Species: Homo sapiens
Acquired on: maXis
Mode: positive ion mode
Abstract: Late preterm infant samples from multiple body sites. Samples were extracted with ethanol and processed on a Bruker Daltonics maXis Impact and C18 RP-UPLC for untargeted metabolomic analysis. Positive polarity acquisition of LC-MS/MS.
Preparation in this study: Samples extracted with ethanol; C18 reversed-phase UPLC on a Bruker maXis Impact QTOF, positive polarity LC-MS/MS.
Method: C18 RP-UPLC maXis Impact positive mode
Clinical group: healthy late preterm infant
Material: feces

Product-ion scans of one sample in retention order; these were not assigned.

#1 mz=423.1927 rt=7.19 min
105.0388 22
153.0031 34
163.0794 19
180.9968 71
207.0556 25
301.1508 284
302.1538 58
339.2328 122
340.2361 24
353.2110 67
357.2025 20
357.2458 80
358.2521 18
371.2235 71
372.2115 25
375.2534 24
420.2954 323
421.2992 70
423.1928 999

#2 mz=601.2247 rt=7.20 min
85.1054 7
89.0634 19
105.0371 6
121.0693 7
133.0891 27
135.1215 8
139.1143 6
149.0640 9
153.1305 9
163.0812 12
163.1547 6
167.1486 7
171.1424 6
177.1186 14
177.1679 7
181.1641 7
233.0860 192
234.0887 25
247.2502 22
261.1193 15
261.2322 12
265.2607 45
266.2643 8
283.2731 57
284.2752 13
341.3199 6
365.1475 24
381.1067 242
382.1114 56
383.1121 8
421.1437 7
451.2433 6
479.1831 65
480.1903 18
599.3768 16
601.2245 999

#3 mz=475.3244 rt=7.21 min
85.1026 14
89.0635 64
95.0903 21
102.0717 18
124.0863 29
133.0898 144
177.1188 40
187.1170 16
233.0796 17
277.1040 25
289.1720 15
353.2087 15
357.2386 18
371.2285 21
427.3293 14
429.3468 17
450.2978 28
450.8077 19
472.2706 21
472.3137 269
472.8176 167
473.3615 432
473.8205 15
475.3225 999

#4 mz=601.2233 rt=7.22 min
85.1031 6
89.0626 25
105.0367 7
121.0693 8
133.0904 31
149.0635 6
158.0407 5
163.0817 6
177.1170 21
221.1496 5
233.0861 174
234.0904 16
247.2495 13
261.1178 21
261.2308 9
265.2616 17
283.2731 23
305.2596 7
341.3192 7
365.1474 20
381.1077 191
382.1101 39
383.1095 5
421.1408 13
479.1830 146
480.1865 39
481.1899 8
599.3759 13
601.2243 999

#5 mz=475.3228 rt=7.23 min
87.0485 15
89.0627 72
102.0728 19
124.0831 17
133.0909 79
144.0795 25
161.0668 13
177.1169 54
251.0870 26
274.6979 12
277.1120 15
289.1696 19
296.2071 14
321.1372 13
333.1987 23
339.2298 14
365.1635 11
371.2191 13
472.3155 275
472.8147 141
473.3608 367
473.8170 17
475.3228 999

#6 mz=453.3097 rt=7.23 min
85.1049 32
89.0629 119
124.0857 18
133.0902 114
177.1167 44
195.0697 23
196.0956 19
205.1286 22
207.0591 48
233.0838 16
251.0626 26
251.0875 32
275.1187 18
277.1133 21
315.1641 17
333.2036 18
377.2282 20
428.2885 18
429.2822 16
450.2988 398
450.8001 224
451.3018 93
451.8044 28
453.3091 999

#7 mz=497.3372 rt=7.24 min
85.1046 16
89.0636 73
133.0903 82
144.0812 26
147.0864 13
177.1188 46
184.0791 39
221.1457 14
233.0746 19
241.2251 17
251.0922 17
277.1055 22
289.1711 16
333.1971 15
472.3112 16
481.2861 19
494.3288 166
494.8280 132
495.3294 64
495.4336 20
497.3377 999

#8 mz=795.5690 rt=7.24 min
89.0628 6
133.0903 8
177.1172 6
792.6276 6
793.5599 11
795.5712 999

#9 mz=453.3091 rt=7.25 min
71.0889 31
85.1051 22
89.0635 150
133.0912 75
144.0817 21
177.0598 19
177.1171 53
181.0447 20
205.0546 28
205.1004 18
221.1436 22
225.0720 20
227.1055 20
233.0821 24
251.0650 31
251.0890 50
277.1037 50
289.1719 19
333.1981 25
375.2079 18
428.2851 34
428.7843 34
450.2993 389
450.7997 272
451.3040 85
451.8015 29
453.3085 999

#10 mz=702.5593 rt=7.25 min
85.1041 73
87.0468 58
89.0627 359
90.0661 30
99.1198 26
111.1215 55
113.1359 61
117.0940 78
127.1533 42
131.0742 32
133.0900 999
134.0943 65
161.1221 44
175.1021 66
177.1178 580
178.1199 47
183.2139 28
184.0794 269
221.1457 136
227.2428 24
239.1569 26
265.1736 43
271.2719 69
309.2007 34
315.2993 78
316.3038 25
353.2253 33
365.1472 74
415.2655 22
503.3257 86
504.3290 25
685.5316 270
686.5376 79
687.5346 26
699.4507 40
702.5593 420

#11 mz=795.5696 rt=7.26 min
89.0623 5
133.0910 8
792.6212 8
793.5530 7
795.5702 999

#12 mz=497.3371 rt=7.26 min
85.1031 17
89.0619 53
133.0900 95
166.0946 15
177.1178 35
184.0796 25
233.0765 18
241.2267 19
251.0870 14
333.1970 17
340.2291 16
433.2020 14
443.3489 24
459.3123 15
494.3257 218
494.8284 120
495.2836 15
495.3351 77
495.4218 14
497.3355 999

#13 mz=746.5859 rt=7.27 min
71.0895 41
85.1038 89
87.0476 30
89.0626 498
99.1207 49
111.1209 32
113.1363 77
114.1396 23
117.0948 78
125.1366 42
127.1525 95
131.0736 67
133.0903 999
134.0919 34
161.1228 44
175.1026 70
177.1178 650
178.1203 71
183.2169 57
184.0816 27
221.1457 186
223.1587 25
227.2431 37
265.1722 62
271.2711 78
283.1841 44
315.3014 94
327.2112 26
353.2271 31
459.2927 35
547.3470 52
729.5613 277
730.5660 81
731.5681 29
743.4821 32
746.5873 654

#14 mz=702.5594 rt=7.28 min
71.0881 47
73.0693 22
85.1037 97
87.0480 41
89.0627 488
97.1047 21
99.1200 80
111.1204 51
113.1363 57
117.0952 70
125.1367 27
127.1524 67
131.0748 37
133.0901 999
134.0944 67
161.1236 43
175.1021 44
177.1178 562
178.1198 59
183.2159 55
184.0786 313
221.1454 121
227.2466 47
265.1722 55
271.2704 87
309.1992 36
315.3004 116
365.1485 80
397.2616 24
503.3232 104
504.3363 23
685.5311 228
686.5411 96
687.5400 36
699.4393 26
702.5573 453

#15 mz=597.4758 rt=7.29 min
71.0903 28
85.1048 127
87.0464 28
89.0627 667
90.0654 52
99.1196 60
111.1205 40
113.1349 38
117.0953 48
125.1381 33
127.1533 49
133.0900 999
134.0924 91
149.0629 114
150.0666 39
163.0798 106
177.1173 336
178.1218 36
179.1194 30
183.2149 30
221.1469 75
233.0856 149
239.1550 34
261.2303 49
318.2138 31
333.2011 27
341.3141 39
362.2447 29
371.2370 33
377.2320 36
381.1086 192
382.1123 31
479.1812 110
571.3686 41
595.3977 300
595.8748 31

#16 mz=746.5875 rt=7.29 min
85.1034 129
87.0460 42
89.0627 368
99.1208 54
111.1202 54
113.1356 79
117.0953 128
127.1524 77
131.0759 33
133.0895 999
134.0937 67
135.1005 28
161.1228 52
175.1011 78
177.1172 649
178.1204 56
183.2147 112
219.1275 30
221.1446 199
227.1322 29
227.2425 60
265.1734 84
271.2717 95
309.2027 67
315.2994 127
327.2138 29
353.2315 38
397.2573 32
441.2845 34
503.3218 34
547.3503 100
548.3530 35
729.5590 301
730.5635 120
731.5687 43
746.5875 658

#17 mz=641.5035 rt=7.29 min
71.0888 56
85.1052 88
87.0478 38
89.0626 662
90.0670 28
95.0882 27
97.1037 38
99.1192 51
111.1204 48
113.1346 65
117.0932 42
124.0809 28
125.1365 43
127.1502 64
131.0750 67
133.0898 999
134.0914 64
177.1183 509
221.1456 80
261.2303 40
265.1705 33
274.1849 30
283.1860 37
305.2587 27
315.3020 51
318.2181 32
333.1977 32
337.1185 50
340.2364 28
459.3000 38
472.3116 27
597.4771 42
638.4262 42
639.4278 143
639.9057 31
641.5034 71

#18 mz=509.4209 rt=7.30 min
69.0699 53
71.0882 193
85.1044 225
89.0627 999
97.1035 81
99.1207 78
104.1096 236
107.0730 56
111.1213 91
113.1335 55
121.0645 61
133.0903 939
134.0940 88
151.1036 62
177.1168 573
178.1219 76
184.0774 153
207.0579 58
221.1404 58
235.1364 50
263.2435 49
283.1840 95
289.1752 72
327.2097 130
328.2167 65
333.1997 105
340.2270 62
375.2088 58
377.2244 82
415.1890 70
461.2475 48
507.3458 745

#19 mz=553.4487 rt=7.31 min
71.0882 115
85.1044 146
87.0478 51
89.0625 702
90.0658 39
97.1028 41
104.1087 39
111.1190 45
113.1362 62
117.0958 78
121.0631 36
127.1522 75
133.0902 999
134.0939 83
144.0809 34
166.0958 57
177.1177 438
178.1228 32
183.2174 33
184.0794 162
221.1448 77
227.2408 38
239.1563 65
251.0870 45
283.1815 36
289.1673 34
333.1997 59
371.2388 110
377.2317 52
519.3522 36
519.8601 32
527.3337 50
527.8316 51
550.4082 46
551.3704 240
551.8583 49

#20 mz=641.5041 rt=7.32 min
71.0886 35
85.1039 141
87.0475 30
89.0628 527
90.0678 39
99.1195 48
107.0716 32
111.1192 44
113.1353 64
117.0934 57
125.1355 46
127.1521 58
131.0757 43
133.0902 999
134.0927 54
175.1027 46
177.1177 450
183.2133 54
221.1450 114
227.2401 38
265.1711 23
271.2718 64
315.2986 42
318.2247 25
340.2307 29
384.2562 28
406.2699 69
406.7733 34
415.2691 34
459.2885 30
627.4882 38
638.4253 43
639.3459 24
639.4227 100
639.9175 28
641.5041 43

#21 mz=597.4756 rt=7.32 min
71.0879 60
83.0879 34
85.1039 152
86.1079 32
87.0468 43
89.0626 624
90.0654 43
97.1045 30
111.1213 55
113.1358 28
117.0968 35
127.1510 41
131.0748 33
133.0902 999
134.0936 68
144.0822 33
177.1174 375
178.1198 62
183.2212 27
221.1446 92
227.2427 30
233.0818 38
271.2708 44
311.2644 40
315.2995 37
318.2152 45
340.7305 29
362.2440 64
371.2355 36
415.2672 70
416.2710 29
548.3708 36
571.3689 33
583.4656 36
594.4037 29
595.4067 104

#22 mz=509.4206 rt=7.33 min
71.0890 204
85.1046 214
86.1035 80
87.0457 63
89.0625 966
90.0655 87
97.1050 59
104.1105 510
107.0748 55
113.1347 90
125.0013 54
133.0630 53
133.0896 999
134.0922 54
135.1180 48
144.0815 75
177.1182 404
184.0793 332
221.1461 98
233.0761 53
239.1572 86
251.0874 63
283.1836 61
289.1680 124
327.2096 151
328.2148 56
333.1966 115
340.2274 94
375.2048 55
377.2319 84
475.2806 61
507.3428 260

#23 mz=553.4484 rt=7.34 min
71.0890 93
85.1040 144
87.0493 32
89.0633 573
97.1060 29
99.1201 22
111.1195 26
113.1352 43
117.0945 33
127.1504 28
133.0900 999
134.0916 73
177.1174 335
178.1194 35
183.2163 33
184.0774 77
221.1446 76
227.2415 26
239.1526 46
257.2450 18
261.2290 20
265.1718 19
271.2727 19
283.1789 34
289.1702 28
318.2167 25
327.2139 45
333.1967 56
371.2435 61
375.2091 20
419.2364 25
509.4297 19
539.4327 40
551.3594 86
551.4717 18
553.4521 24

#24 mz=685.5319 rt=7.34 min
71.0879 52
85.1029 101
87.0479 56
89.0633 644
90.0678 32
99.1198 52
107.0734 41
111.1210 46
113.1356 72
117.0949 70
127.1530 72
133.0904 999
134.0950 45
175.1003 55
177.1176 525
178.1232 31
183.2142 100
221.1450 83
271.2735 46
315.3002 51
353.2310 37
355.2907 92
362.7401 28
369.2751 28
384.2557 43
415.2792 31
433.3043 28
472.8254 28
619.4573 33
636.4283 37
641.5056 29
682.4265 103
682.9244 28
683.4332 108
683.9332 43
685.5255 47

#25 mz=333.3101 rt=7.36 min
71.0905 86
85.1026 108
89.0628 129
91.0577 89
105.0372 279
149.0643 999
150.0670 129
151.1000 112
179.0053 53

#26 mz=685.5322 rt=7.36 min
71.0882 50
85.1041 152
87.0474 43
89.0627 433
99.1200 119
113.1363 78
117.0954 113
127.1521 95
133.0896 999
134.0920 86
141.1685 76
161.1256 54
175.1022 79
177.1175 581
178.1224 36
183.2160 129
221.1439 156
223.1623 32
227.2421 46
271.2717 82
315.3004 52
341.2791 39
355.2931 126
406.2638 31
415.2878 33
450.3044 56
450.8047 63
503.3272 58
619.4533 49
636.4283 72
651.4091 38
682.4190 52
682.4752 48
683.4487 83
683.9438 39
685.5330 42

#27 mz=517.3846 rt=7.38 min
89.0629 23
131.0766 6
133.0905 30
134.0936 8
144.0804 15
177.1180 17
221.1484 7
289.1675 5
333.1965 7
449.1831 6
450.3023 7
494.3239 8
514.3352 6
514.8295 7
515.3268 8
515.3723 18
517.3871 999

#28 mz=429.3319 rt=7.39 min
89.0632 17
133.0890 19
157.1070 7
177.1167 7
207.0596 10
233.0781 11
251.0881 19
274.1906 6
277.1062 13
365.1487 6
393.3642 10
406.2700 16
406.7759 5
411.3756 10
426.3759 5
427.3766 6
429.3326 999

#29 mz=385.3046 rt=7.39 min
80.0594 7
89.0636 7
149.0657 7
161.0724 12
163.0343 11
183.0845 7
196.0922 6
207.0615 27
230.1622 9
233.0761 29
251.0865 48
277.1027 32
293.1569 11
296.2022 8
303.1205 8
319.2271 7
321.1295 12
340.2286 6
362.2469 32
362.7512 15
363.2441 6
365.1571 11
385.3051 999

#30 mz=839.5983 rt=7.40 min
89.0635 7
133.0906 11
836.6505 7
839.5980 999
